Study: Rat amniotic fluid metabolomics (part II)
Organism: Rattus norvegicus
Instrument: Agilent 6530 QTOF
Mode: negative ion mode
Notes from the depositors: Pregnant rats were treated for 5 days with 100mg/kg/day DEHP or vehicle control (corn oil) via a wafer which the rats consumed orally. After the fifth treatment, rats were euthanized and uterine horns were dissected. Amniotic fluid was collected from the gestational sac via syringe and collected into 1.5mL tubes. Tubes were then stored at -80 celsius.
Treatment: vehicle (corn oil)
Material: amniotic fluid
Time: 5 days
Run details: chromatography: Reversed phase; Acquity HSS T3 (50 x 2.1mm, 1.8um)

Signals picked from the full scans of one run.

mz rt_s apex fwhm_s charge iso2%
171.137 1622 9.7e2 23 - -
859.690 1623 2.2e3 10 1 -
248.964 1623 1.7e3 22 - -
174.875 1623 9.5e2 15 - -
195.812 1623 1.0e3 23 - -
201.884 1624 2.7e3 11 - -
192.927 1624 1.1e3 39 - -
268.859 1624 9.3e2 11 - -
287.836 1625 1.6e3 155 1 -
189.911 1626 9.4e2 4 - -
246.886 1627 1.0e3 9 - -
508.871 1627 9.9e2 14 - -
199.851 1628 2.2e3 97 - -
190.904 1628 1.2e3 25 - -
222.842 1628 1.0e3 8 - -
173.927 1630 2.8e3 18 - -
846.664 1630 2.1e3 7 - -
189.916 1631 1.0e3 5 - -
260.899 1631 1.5e3 5 - -
942.634 1632 2.8e3 7 1 -
856.688 1632 2.2e3 7 1 30
847.666 1632 1.3e3 7 - -
232.910 1632 1.2e3 3 - -
195.811 1635 9.7e2 22 - -
414.888 1635 1.2e3 141 - -
298.864 1636 1.1e3 11 - -
201.880 1639 2.2e3 17 - -
268.855 1639 1.1e3 5 - -
752.551 1640 2.1e3 7 1 35
232.913 1640 1.4e3 10 - -
656.576 1640 1.2e3 7 1 -
300.900 1640 1.0e3 14 - -
666.604 1640 9.4e2 7 1 -
248.965 1642 1.9e3 28 - -
138.895 1643 1.3e3 36 - -
289.831 1643 1.0e3 19 - -
173.926 1644 2.3e3 3 - -
219.836 1645 1.3e3 26 - -
298.861 1645 1.2e3 26 - -
260.901 1646 1.6e3 31 - -
304.910 1646 1.5e3 5 - -
482.876 1647 9.3e2 18 - -
198.864 1649 9.6e2 36 - -
190.906 1650 9.5e2 7 - -
222.842 1651 1.2e3 7 - -
232.913 1651 1.3e3 8 - -
174.877 1651 1.1e3 10 - -
184.909 1651 9.4e2 14 - -
173.929 1652 2.2e3 10 - -
682.592 1652 3.2e3 7 1 45
692.621 1652 2.4e3 6 1 -
287.838 1652 1.3e3 4 - -
246.889 1652 1.1e3 22 - -
215.873 1653 9.8e2 7 - -
207.922 1655 1.1e3 14 - -
246.885 1655 9.3e2 5 - -
158.894 1656 1.1e3 15 - -
190.905 1657 9.6e2 19 - -
465.305 1659 9.8e2 6 - -
189.913 1660 9.5e2 15 - -
197.808 1660 9.1e2 9 - -
289.832 1662 1.3e3 16 - -
248.964 1663 2.0e3 19 - -
149.918 1664 1.5e3 27 - -
271.837 1664 1.1e3 39 - -
328.892 1664 9.5e2 13 - -
251.841 1665 9.8e2 32 - -
201.884 1665 2.4e3 26 - -
173.927 1666 2.9e3 28 - -
372.901 1666 1.4e3 178 - -
850.669 1666 1.1e3 14 - -
195.849 1666 1.2e3 23 - -
165.895 1667 2.1e3 116 - -
195.811 1667 1.4e3 20 - -
227.201 1667 1.2e3 101 - -
218.957 1667 9.6e2 5 - -
215.870 1667 9.1e2 6 - -
197.808 1668 1.8e3 17 - -
927.679 1668 1.8e3 11 1 -
849.665 1668 1.6e3 12 - -
246.888 1668 1.2e3 36 - -
159.946 1668 1.1e3 27 - -
184.909 1668 9.6e2 8 - -
989.649 1668 9.6e2 11 1 32
269.839 1668 1.2e3 48 - -
207.922 1669 9.5e2 30 - -
102.934 1669 4.2e3 6 - -
138.892 1669 1.3e3 3 - -
169.834 1669 1.1e3 18 - -
372.898 1671 9.4e2 4 - -
189.913 1671 1.1e3 12 - -
225.799 1671 9.4e2 36 - -
778.568 1672 1.7e3 8 1 -
291.790 1672 9.5e2 9 - -
138.893 1673 1.2e3 9 - -
293.782 1673 9.2e2 15 - -
137.894 1675 9.6e2 26 - -
245.893 1676 1.2e3 33 - -
184.910 1676 1.1e3 8 - -
203.883 1677 1.3e3 7 - -
172.870 1678 1.1e3 48 - -
482.875 1678 1.0e3 17 - -
162.931 1678 9.1e2 15 - -
189.917 1678 9.2e2 5 - -
219.837 1679 9.7e2 19 - -
378.917 1680 1.2e3 105 - -
102.938 1680 4.4e3 32 - -
352.917 1680 9.6e2 21 - -
190.904 1681 9.8e2 16 - -
268.858 1681 1.0e3 7 - -
231.870 1682 1.4e3 25 - -
201.883 1682 2.4e3 29 - -
248.966 1684 1.8e3 8 - -
233.862 1685 9.1e2 11 - -
184.909 1686 1.0e3 5 - -
300.901 1686 9.1e2 16 - -
189.918 1687 1.1e3 4 - -
232.913 1687 1.4e3 43 - -
289.832 1687 1.1e3 47 - -
271.838 1688 9.1e2 9 - -
298.860 1688 1.1e3 15 - -
278.907 1689 9.6e2 4 - -
245.892 1689 1.1e3 44 - -
190.907 1690 9.3e2 7 - -
780.584 1690 1.4e3 8 1 -
417.241 1692 1.5e3 40 - -
482.876 1693 9.4e2 22 - -
189.910 1693 9.0e2 5 - -
285.878 1694 1.3e3 37 - -
199.851 1694 1.8e3 5 - -
346.899 1695 9.8e2 57 - -
271.835 1696 1.1e3 11 - -
102.952 1697 2.6e3 5 - -
508.874 1697 9.1e2 13 - -
195.850 1698 9.3e2 19 - -
352.917 1699 1.1e3 21 - -
199.851 1699 1.8e3 22 - -
260.901 1701 1.4e3 27 - -
473.282 1701 9.4e2 23 - -
218.960 1702 1.3e3 47 - -
278.907 1702 9.2e2 5 - -
102.938 1703 3.9e3 7 - -
154.898 1704 9.4e2 29 - -
219.838 1704 9.5e2 5 - -
231.869 1705 1.2e3 33 - -
222.841 1705 9.8e2 28 - -
232.912 1707 1.3e3 3 - -
189.916 1707 9.4e2 13 - -
222.845 1707 1.0e3 5 - -
473.281 1707 9.0e2 12 - -
269.840 1708 1.0e3 23 - -
298.858 1708 1.0e3 4 - -
201.884 1709 2.2e3 30 - -
260.901 1709 1.2e3 7 - -
197.809 1710 1.1e3 28 - -
137.893 1711 1.1e3 39 - -
207.924 1711 9.5e2 3 - -
138.895 1713 1.2e3 23 - -
414.892 1713 9.5e2 5 - -
246.890 1713 1.2e3 9 - -
369.242 1713 1.2e3 11 - -
391.285 1714 9.8e2 8 - -
174.875 1714 9.8e2 8 - -
219.835 1715 9.2e2 9 - -
158.893 1716 9.8e2 17 - -
102.933 1716 3.8e3 14 - -
260.903 1716 1.3e3 7 - -
138.895 1717 1.1e3 10 - -
298.862 1717 1.0e3 13 - -
328.890 1717 9.2e2 9 - -
246.887 1718 9.8e2 14 - -
256.233 1718 9.2e2 10 - -
207.923 1720 9.2e2 4 - -
189.913 1720 9.4e2 8 - -
199.852 1721 1.6e3 3 - -
260.899 1721 1.2e3 8 - -
159.946 1724 9.0e2 22 - -
269.840 1726 9.5e2 26 - -
219.839 1727 1.0e3 11 - -
199.849 1728 1.5e3 8 - -
289.829 1728 9.8e2 10 - -
300.900 1729 1.0e3 7 - -
138.894 1730 1.1e3 7 - -
207.923 1730 1.1e3 27 - -
199.851 1731 1.6e3 20 - -
245.893 1731 1.0e3 29 - -
249.844 1732 1.4e3 59 - -
222.844 1732 1.0e3 6 - -
885.548 1733 9.1e2 25 - -
346.900 1733 9.8e2 55 - -
219.837 1734 1.1e3 32 - -
285.879 1734 1.0e3 17 - -
508.873 1734 9.2e2 29 - -
225.800 1736 1.1e3 10 - -
102.933 1737 3.7e3 11 - -
260.902 1738 1.4e3 7 - -
159.946 1738 1.1e3 13 - -
287.834 1738 1.2e3 15 - -
271.839 1738 9.1e2 6 - -
189.915 1739 9.1e2 17 - -
201.885 1740 2.4e3 13 - -
203.884 1740 1.0e3 6 - -
102.940 1741 3.9e3 3 - -
372.900 1741 1.2e3 49 - -
259.871 1742 1.3e3 28 - -
195.811 1743 9.2e2 6 - -
173.930 1743 2.2e3 5 - -
158.893 1744 1.0e3 12 - -
298.861 1746 9.4e2 6 - -
199.852 1747 1.6e3 5 - -
195.852 1747 9.7e2 6 - -
174.877 1747 9.2e2 5 - -
260.901 1747 1.3e3 40 - -
222.839 1747 9.5e2 5 - -
192.929 1748 1.3e3 4 - -
209.834 1748 1.4e3 46 - -
227.204 1748 1.0e3 4 - -
352.918 1748 1.0e3 39 - -
269.841 1748 9.4e2 13 - -
197.808 1748 9.4e2 31 - -
125.873 1748 9.1e2 48 - -
165.895 1750 1.7e3 32 - -
190.904 1750 1.1e3 36 - -
154.897 1751 9.7e2 22 - -
259.873 1751 9.7e2 8 - -
352.920 1751 1.0e3 9 - -
201.885 1752 1.9e3 4 - -
694.635 1754 2.4e3 8 1 -
440.884 1754 1.0e3 5 - -
684.606 1755 3.5e3 9 1 43
245.893 1756 1.0e3 23 - -
207.922 1757 9.5e2 36 - -
173.927 1758 2.4e3 95 - -
300.899 1758 1.1e3 21 - -
189.915 1759 1.0e3 11 - -
346.903 1760 1.3e3 11 - -
169.835 1762 9.8e2 22 - -
132.869 1762 2.4e3 173 - -
246.887 1762 1.0e3 32 - -
102.933 1763 3.7e3 9 - -
414.889 1763 1.2e3 8 - -
115.953 1764 1.0e3 9 - -
482.875 1766 1.0e3 83 - -
172.870 1772 1.1e3 83 - -
102.952 1772 2.7e3 11 - -
102.933 1773 3.6e3 11 - -
165.895 1773 1.8e3 26 - -
158.892 1778 1.1e3 16 - -
227.202 1779 1.2e3 26 - -
138.895 1780 1.2e3 31 - -
102.953 1781 2.6e3 5 - -
227.200 1782 9.8e2 5 - -
249.842 1782 9.5e2 6 - -
102.933 1782 3.7e3 5 - -
378.918 1786 1.4e3 30 - -
278.910 1788 1.5e3 10 - -
125.873 1788 9.7e2 31 - -
102.939 1788 3.9e3 7 - -
207.926 1788 9.5e2 3 - -
284.927 1790 1.3e3 4 - -
218.962 1793 1.3e3 5 - -
190.904 1795 9.9e2 14 - -
